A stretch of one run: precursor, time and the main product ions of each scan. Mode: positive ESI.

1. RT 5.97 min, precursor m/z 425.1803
#Peak m/z;Int.
107.086;43
109.065;45
119.086;44
121.101;42
173.096;43
203.107;43
241.123;51
255.138;41
283.133;43
297.149;52
301.143;70
315.159;67
325.149;41
343.154;86
343.190;51
347.149;48
361.165;100
371.147;46
379.178;42
389.156;91
390.160;57
407.168;81

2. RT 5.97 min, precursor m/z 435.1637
#Peak m/z;Int.
107.085;7
157.101;7
211.112;7
241.122;7
283.131;7
297.146;7
311.162;8
325.141;7
325.178;7
329.171;8
353.135;7
353.172;14
371.146;11
371.184;14
373.161;8
381.172;8
389.154;9
399.132;9
399.186;11
417.143;18
417.189;15
435.159;100

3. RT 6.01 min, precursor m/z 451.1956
#Peak m/z;Int.
109.065;24
119.085;25
133.101;23
161.096;23
165.091;23
189.091;23
241.123;25
281.153;25
309.148;29
323.164;28
327.159;32
341.175;33
351.159;30
369.169;56
373.166;28
387.180;49
391.177;23
397.162;30
405.195;27
415.174;39
433.191;58
451.199;100

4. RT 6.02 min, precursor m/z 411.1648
#Peak m/z;Int.
157.101;33
171.117;34
203.107;33
241.123;32
283.134;31
287.129;41
287.165;32
301.145;49
311.165;40
319.155;32
329.139;52
329.176;59
347.150;62
347.186;39
357.171;31
365.157;39
375.137;36
375.184;56
376.142;35
393.148;55
393.201;42
411.161;100

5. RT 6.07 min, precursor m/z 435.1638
#Peak m/z;Int.
105.070;8
119.086;8
255.138;7
297.149;8
307.170;7
311.164;8
325.144;8
325.180;10
329.175;7
353.137;7
353.175;13
371.148;11
371.186;17
373.163;7
381.171;9
389.153;9
391.173;7
399.133;9
399.185;15
417.150;13
417.199;21
435.158;100

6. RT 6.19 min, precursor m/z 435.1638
#Peak m/z;Int.
109.065;37
119.086;39
135.080;36
173.096;37
255.138;35
283.133;46
307.170;43
311.164;46
325.144;34
325.180;50
335.166;42
339.159;38
353.175;76
357.171;35
371.147;51
371.186;100
381.170;52
389.153;49
389.201;40
399.183;85
417.153;76
417.201;74

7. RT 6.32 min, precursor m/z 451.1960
#Peak m/z;Int.
95.086;46
107.086;54
109.065;37
119.085;50
145.101;41
171.117;44
173.096;42
189.091;38
203.107;37
241.124;37
295.169;37
309.148;40
323.164;42
327.160;55
341.175;61
351.159;50
369.169;80
387.180;89
397.160;37
405.195;43
415.174;76
433.188;100

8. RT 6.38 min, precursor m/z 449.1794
#Peak m/z;Int.
107.086;7
119.086;7
121.101;6
157.101;6
187.112;7
293.153;6
325.179;6
339.158;9
353.177;6
367.152;7
367.192;11
385.159;11
385.208;10
387.178;6
403.171;9
405.193;7
413.148;9
413.206;8
417.153;7
431.160;16
431.212;7
449.177;100

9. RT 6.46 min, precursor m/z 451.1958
#Peak m/z;Int.
95.086;37
107.086;58
119.086;47
133.101;37
145.101;45
171.116;41
173.096;40
177.091;38
267.138;40
309.149;48
323.164;47
327.159;46
341.174;61
351.158;44
355.154;48
369.167;50
373.165;49
387.180;91
397.160;44
405.192;45
415.171;63
433.184;100

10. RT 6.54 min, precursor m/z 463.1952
#Peak m/z;Int.
81.070;8
107.086;10
109.065;8
119.085;9
121.101;9
123.081;7
133.101;7
149.096;7
161.096;7
173.095;8
311.163;8
335.164;7
339.159;7
353.174;8
381.165;16
381.213;11
385.164;7
399.176;15
417.189;11
427.167;12
445.184;21
463.200;100

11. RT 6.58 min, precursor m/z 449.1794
#Peak m/z;Int.
95.086;7
107.086;7
119.086;7
145.101;7
157.101;7
311.163;7
339.159;10
339.196;7
367.153;8
367.193;12
371.186;8
385.158;13
385.208;11
387.179;8
395.185;8
403.168;7
405.190;7
413.203;11
417.150;7
431.157;14
431.208;12
449.177;100

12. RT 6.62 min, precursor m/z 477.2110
#Peak m/z;Int.
93.070;13
95.086;16
107.086;14
109.065;15
119.086;13
121.101;15
145.101;14
147.080;16
149.096;15
159.081;14
171.117;13
183.117;15
215.107;14
335.163;14
367.192;13
371.185;15
395.185;21
413.197;30
441.186;17
459.158;13
459.206;30
477.216;100

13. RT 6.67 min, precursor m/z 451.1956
#Peak m/z;Int.
95.086;18
105.070;15
107.086;19
109.065;15
119.085;16
133.101;18
159.117;14
171.116;15
173.097;14
187.112;14
309.148;16
323.164;16
327.159;21
341.175;20
355.154;14
369.165;21
369.209;17
387.179;25
389.197;18
415.169;26
433.182;24
451.202;100

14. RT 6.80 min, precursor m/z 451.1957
#Peak m/z;Int.
107.086;14
109.065;17
119.085;15
121.101;17
133.101;14
173.097;14
189.091;16
203.107;13
281.154;13
295.169;13
323.164;13
327.159;13
341.175;13
369.167;22
369.208;16
387.178;28
387.224;14
397.157;15
405.192;15
415.168;19
433.181;31
451.200;100

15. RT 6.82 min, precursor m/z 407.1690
#Peak m/z;Int.
157.101;7
171.117;8
255.138;7
269.154;8
283.133;8
283.164;8
297.148;11
297.185;9
315.159;8
325.143;8
325.179;12
329.175;8
343.153;12
343.191;15
345.168;7
361.161;10
361.203;7
371.148;9
371.186;13
389.158;20
389.197;14
407.167;100

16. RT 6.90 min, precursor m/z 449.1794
#Peak m/z;Int.
93.070;47
95.086;41
107.085;55
109.101;39
119.086;49
133.101;47
145.101;51
161.096;51
269.154;41
325.179;42
339.159;41
339.196;49
343.190;46
367.191;80
385.203;66
403.166;40
403.219;44
405.190;43
413.200;76
417.149;42
431.166;98
431.208;100

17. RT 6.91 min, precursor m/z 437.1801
#Peak m/z;Int.
107.085;10
109.065;11
119.086;11
159.117;10
177.091;10
229.121;10
309.184;13
313.178;10
327.157;13
327.194;12
337.179;10
355.152;13
355.189;19
373.160;16
373.204;22
383.186;13
391.169;11
401.147;12
401.202;16
419.158;20
419.206;18
437.175;100

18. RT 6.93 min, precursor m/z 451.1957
#Peak m/z;Int.
95.086;14
107.085;15
109.101;14
119.086;15
121.101;15
123.080;14
159.117;13
161.096;14
323.202;13
327.159;16
341.174;12
341.211;16
355.154;14
369.166;16
369.210;20
387.177;21
387.225;13
405.190;14
415.166;17
415.213;14
433.180;27
451.200;100

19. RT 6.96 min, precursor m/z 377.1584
#Peak m/z;Int.
157.101;6
171.117;7
229.122;6
239.143;6
243.138;6
253.123;6
267.138;8
271.132;7
271.167;7
285.148;8
285.184;7
295.168;6
299.127;6
313.143;13
313.178;11
331.153;12
331.190;8
341.137;6
341.173;10
359.147;15
359.183;11
377.156;100

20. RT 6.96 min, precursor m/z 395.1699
#Peak m/z;Int.
107.086;18
121.101;18
133.101;18
171.117;25
201.127;18
229.123;19
243.138;19
271.133;24
271.168;18
285.149;32
313.144;28
313.181;29
317.139;23
331.155;36
331.192;28
341.176;21
349.166;21
359.149;34
359.187;29
377.160;52
377.199;24
395.168;100

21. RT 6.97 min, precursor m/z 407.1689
#Peak m/z;Int.
107.085;7
119.086;7
121.101;7
269.154;8
283.133;8
283.169;8
297.149;8
297.185;8
315.159;8
315.196;7
325.143;7
325.180;12
343.154;12
343.190;15
345.168;7
353.175;7
361.164;10
371.186;11
375.142;9
389.158;19
389.201;13
407.167;100

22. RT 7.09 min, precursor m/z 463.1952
#Peak m/z;Int.
95.086;9
107.086;8
119.085;8
121.101;8
145.101;8
147.081;7
171.117;7
173.096;7
175.112;6
187.111;6
339.159;8
381.208;7
385.201;6
399.174;9
399.225;9
419.203;9
427.172;8
427.214;7
431.168;8
445.170;13
445.225;13
463.193;100

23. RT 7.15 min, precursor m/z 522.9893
#Peak m/z;Int.
86.096;15
89.023;3
107.086;2
109.064;2
109.101;2
121.101;2
123.080;2
132.029;9
133.101;2
144.029;7
172.097;3
197.967;5
199.966;7
200.092;49
218.102;2
278.884;100
295.910;40
522.991;5

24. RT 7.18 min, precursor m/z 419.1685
#Peak m/z;Int.
95.086;4
107.085;5
119.086;4
121.101;5
145.101;5
295.169;6
309.185;6
327.195;5
331.227;4
337.180;6
341.175;5
355.153;4
355.190;11
357.168;6
373.159;5
373.204;6
375.178;7
383.186;7
387.139;6
401.148;9
401.202;11
419.167;100

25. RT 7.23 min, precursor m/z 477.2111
#Peak m/z;Int.
93.070;8
95.086;8
105.070;8
107.085;12
109.101;9
119.085;10
121.101;9
133.101;11
145.101;9
159.117;10
173.097;11
185.132;8
189.128;8
367.190;8
395.185;9
395.223;9
413.189;12
413.236;8
431.208;10
441.181;11
459.194;23
477.216;100

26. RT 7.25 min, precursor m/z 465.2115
#Peak m/z;Int.
107.085;25
109.065;21
109.101;21
119.086;20
121.101;26
133.101;22
137.096;19
145.101;23
147.080;19
159.117;23
161.096;23
187.112;24
191.107;22
281.154;20
383.185;23
383.222;22
387.180;20
401.196;20
411.217;20
429.230;23
447.196;32
465.209;100

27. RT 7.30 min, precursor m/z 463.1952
#Peak m/z;Int.
107.086;9
109.064;8
109.101;9
119.085;8
121.101;8
131.085;6
133.101;7
135.081;9
145.101;8
157.100;8
159.116;8
171.116;7
173.095;7
199.111;7
381.208;9
399.177;7
399.222;10
427.218;12
431.163;8
445.169;13
445.222;13
463.190;100

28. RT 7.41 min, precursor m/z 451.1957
#Peak m/z;Int.
95.085;13
105.070;17
107.086;16
109.065;13
119.085;12
121.101;16
133.101;14
135.080;12
145.101;14
161.096;12
171.117;13
327.158;12
369.207;19
387.179;16
387.222;26
397.203;13
415.173;14
415.213;14
419.168;16
433.174;18
433.224;16
451.193;100

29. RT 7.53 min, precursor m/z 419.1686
#Peak m/z;Int.
95.085;7
107.086;6
109.101;6
119.086;8
133.101;6
145.101;7
159.117;6
171.117;7
281.154;6
309.186;7
313.179;6
327.196;7
337.180;11
355.191;14
357.167;7
373.201;11
375.176;12
383.184;8
387.136;9
401.149;13
401.200;14
419.167;100

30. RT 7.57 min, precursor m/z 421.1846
#Peak m/z;Int.
95.086;7
107.086;8
119.086;7
121.101;9
133.101;6
171.117;8
297.148;6
297.184;6
329.174;6
339.158;6
339.195;9
357.168;11
357.208;11
359.182;6
375.178;7
377.196;7
385.157;6
385.204;8
389.156;10
403.169;17
403.212;7
421.181;100

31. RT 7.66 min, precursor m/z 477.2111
#Peak m/z;Int.
95.086;9
107.086;10
109.066;7
109.101;8
119.086;9
121.101;11
123.080;7
133.101;7
145.102;8
147.117;6
159.117;7
161.096;6
171.117;6
173.133;7
199.148;6
205.122;6
255.138;6
395.223;8
399.177;6
433.220;11
459.198;12
477.208;100

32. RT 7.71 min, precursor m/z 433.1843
#Peak m/z;Int.
95.086;41
107.086;53
119.086;46
133.101;35
145.101;38
157.101;36
159.117;38
171.117;36
281.153;44
351.197;55
355.192;34
357.168;40
369.169;47
369.208;62
371.183;48
387.218;39
389.194;55
397.164;38
397.203;44
401.156;75
415.164;100
415.223;69

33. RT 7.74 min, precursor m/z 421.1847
#Peak m/z;Int.
95.085;6
107.085;6
133.101;8
145.101;6
171.117;6
269.153;5
297.147;6
311.163;7
311.200;7
325.180;6
329.173;7
339.195;9
343.190;7
357.168;6
357.205;11
359.184;9
375.177;8
385.205;8
389.154;11
403.166;15
403.211;10
421.181;100

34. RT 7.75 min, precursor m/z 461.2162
#Peak m/z;Int.
93.070;36
95.086;35
105.070;40
107.086;45
109.065;37
119.086;50
121.101;44
133.101;47
145.101;50
147.117;37
161.097;37
185.133;40
225.128;39
351.195;34
379.229;36
383.184;34
397.198;73
399.217;44
415.212;67
425.194;45
429.191;47
443.206;100

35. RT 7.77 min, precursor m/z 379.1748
#Peak m/z;Int.
107.085;8
171.117;8
185.133;8
217.122;8
255.139;9
269.154;10
273.183;8
287.167;9
287.200;9
297.148;11
297.185;15
301.144;8
301.180;8
315.159;17
315.195;13
333.169;14
333.206;9
343.155;13
343.188;10
361.163;15
361.202;14
379.172;100

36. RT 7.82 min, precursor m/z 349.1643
#Peak m/z;Int.
119.085;9
157.101;12
159.117;10
171.117;9
183.117;10
197.132;9
229.123;11
239.143;11
241.159;9
243.138;11
257.154;16
267.138;10
271.169;9
285.148;25
285.184;17
303.159;24
303.195;13
313.143;18
313.179;16
331.153;28
331.190;20
349.162;100

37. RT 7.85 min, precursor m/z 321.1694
#Peak m/z;Int.
121.101;5
133.101;6
145.101;7
159.117;5
171.117;7
173.096;6
173.132;5
197.132;6
201.127;6
213.164;10
215.143;9
229.159;9
243.138;7
247.170;7
257.154;16
261.184;8
275.164;20
275.200;6
285.148;11
303.123;6
303.159;21
321.167;100

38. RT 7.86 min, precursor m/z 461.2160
#Peak m/z;Int.
105.070;5
107.086;8
109.101;5
119.086;5
121.101;5
133.102;5
143.086;5
145.101;5
147.117;5
157.101;8
159.117;5
161.096;5
171.117;6
185.132;6
379.189;5
397.201;7
397.242;5
415.212;7
425.196;7
429.189;8
443.202;11
461.221;100

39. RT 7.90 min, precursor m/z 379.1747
#Peak m/z;Int.
95.086;11
109.101;10
145.101;10
159.117;10
171.117;10
183.117;10
255.138;11
269.154;14
273.149;13
287.164;12
297.149;14
297.185;15
301.179;14
315.159;21
315.196;25
319.154;10
333.169;17
343.153;12
343.192;13
361.163;27
361.203;18
379.173;100

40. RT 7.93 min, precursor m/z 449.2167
#Peak m/z;Int.
107.086;13
119.086;15
121.101;9
123.080;10
133.101;10
145.102;10
159.117;13
171.117;10
183.117;10
187.112;10
203.107;10
255.139;10
339.196;10
343.192;11
367.190;18
385.201;18
389.194;10
395.224;10
403.209;10
413.192;11
431.203;26
449.223;100

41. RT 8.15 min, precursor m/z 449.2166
#Peak m/z;Int.
93.070;60
95.086;76
97.065;65
107.086;64
119.086;70
121.102;90
123.081;54
125.060;87
135.081;45
159.117;54
161.096;61
173.096;51
173.133;48
175.075;48
211.113;52
253.124;47
297.149;44
339.195;49
367.188;51
385.202;78
403.210;51
431.207;100

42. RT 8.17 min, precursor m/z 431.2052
#Peak m/z;Int.
107.086;4
109.101;5
119.085;6
121.101;5
123.117;4
157.101;4
175.112;4
183.118;5
221.133;4
237.128;5
267.138;4
321.185;5
339.195;5
339.231;6
367.189;8
367.229;4
369.204;7
371.224;4
387.216;4
399.139;4
413.195;13
431.202;100

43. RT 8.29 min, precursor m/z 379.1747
#Peak m/z;Int.
119.086;16
121.101;16
133.101;20
143.085;14
145.101;16
171.117;19
227.144;14
255.138;13
269.189;14
271.170;14
287.162;15
287.200;16
297.185;25
315.159;20
315.196;36
333.169;20
333.207;23
343.154;21
343.191;18
361.164;20
361.201;33
379.171;100

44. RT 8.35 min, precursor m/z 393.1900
#Peak m/z;Int.
107.086;13
121.101;14
133.101;9
149.024;12
150.027;10
157.102;11
159.117;10
171.117;10
227.143;11
241.158;10
283.170;11
287.163;10
329.174;18
329.212;12
339.196;10
347.185;14
347.222;14
357.169;14
357.207;14
375.179;19
375.219;14
393.188;100

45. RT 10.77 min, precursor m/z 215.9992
#Peak m/z;Int.
87.977;100
133.930;2
151.939;7
173.989;61

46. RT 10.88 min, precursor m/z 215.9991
#Peak m/z;Int.
87.977;100
134.071;4
151.939;7
173.989;60
175.097;6

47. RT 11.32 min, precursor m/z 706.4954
#Peak m/z;Int.
91.057;14
223.064;7
225.043;7
285.009;7
287.007;4
299.062;11
300.064;4
301.058;8
327.078;10
355.070;14
356.071;7
357.068;18
359.028;4
360.029;4
361.026;5
383.141;26
431.089;4
439.204;47
495.266;100
551.329;50
607.391;51
663.455;35

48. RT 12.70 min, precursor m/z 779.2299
#Peak m/z;Int.
91.057;100
167.055;28
223.064;18
225.043;18
285.009;34
286.009;21
287.008;21
299.061;40
300.062;36
301.059;35
302.061;17
355.070;37
356.071;47
357.068;44
358.068;30
359.027;23
360.030;25
361.026;28
362.027;20
372.102;15
373.098;13
432.088;13

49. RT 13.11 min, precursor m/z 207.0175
#Peak m/z;Int.
115.964;100
116.972;8
133.975;44
156.991;12
165.991;8
184.002;16
207.018;3

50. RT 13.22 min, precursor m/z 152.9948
#Peak m/z;Int.
79.996;8
88.004;17
88.023;6
88.952;22
89.002;97
97.010;9
98.007;51
100.014;31
101.011;14
106.963;6
109.020;5
111.020;5
111.968;100
112.018;43
115.964;6
117.959;28
118.967;5
129.979;45
130.016;5
135.970;20
140.975;12
152.995;8

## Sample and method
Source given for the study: environmental samples
MS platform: Q Exactive
Study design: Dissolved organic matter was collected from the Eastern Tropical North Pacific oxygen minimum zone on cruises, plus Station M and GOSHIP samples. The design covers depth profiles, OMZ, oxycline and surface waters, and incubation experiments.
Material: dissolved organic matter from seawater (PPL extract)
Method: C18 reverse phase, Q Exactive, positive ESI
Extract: solid phase extraction (PPL), methanol
Setting: oxycline
Study: Lab ETNP 2017 and 2018
